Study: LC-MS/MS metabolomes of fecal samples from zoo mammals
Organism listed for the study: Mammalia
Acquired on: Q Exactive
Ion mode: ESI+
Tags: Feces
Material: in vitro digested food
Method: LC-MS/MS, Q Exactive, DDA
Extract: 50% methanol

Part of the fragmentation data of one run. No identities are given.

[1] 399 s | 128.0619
128.0621 / 100 | 82.0651 / 9
55.0546 / 1

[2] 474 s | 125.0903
125.0907 / 100 | 107.0604 / 6
84.0444 / 8 | 83.0604 / 32

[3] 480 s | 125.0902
125.0906 / 100 | 107.0605 / 6
84.0444 / 6 | 83.0604 / 31

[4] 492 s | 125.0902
125.0906 / 100 | 107.0605 / 6
84.0638 / 4 | 84.0444 / 4
83.0604 / 33

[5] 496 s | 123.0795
83.0604 / 51 | 82.0651 / 100

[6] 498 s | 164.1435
164.1434 / 100 | 124.0953 / 5
124.0871 / 26 | 123.0917 / 91
122.0964 / 9

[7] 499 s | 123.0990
83.0604 / 37 | 82.0651 / 100

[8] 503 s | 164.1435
164.1434 / 97 | 124.0952 / 5
124.0869 / 18 | 123.0917 / 100
122.0965 / 9

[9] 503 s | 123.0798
83.0605 / 33 | 82.0652 / 100

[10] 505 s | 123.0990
83.0603 / 35 | 82.0651 / 100

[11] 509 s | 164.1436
164.1434 / 71 | 124.0952 / 6
124.0869 / 24 | 123.0916 / 100
122.0965 / 7

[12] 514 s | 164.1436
164.1435 / 65 | 124.0953 / 5
124.0870 / 10 | 123.0917 / 100
122.0967 / 5

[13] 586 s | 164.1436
164.1435 / 67 | 124.0951 / 6
123.0916 / 100

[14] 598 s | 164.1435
164.1435 / 100 | 124.0952 / 6
123.0917 / 99

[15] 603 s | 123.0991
82.0651 / 64 | 82.0526 / 100

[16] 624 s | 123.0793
83.0605 / 100 | 82.0650 / 68
79.0543 / 57

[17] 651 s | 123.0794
83.0603 / 61 | 82.0652 / 100

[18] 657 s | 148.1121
148.1120 / 43 | 124.9677 / 6
123.9644 / 100 | 105.9537 / 6
64.9275 / 16
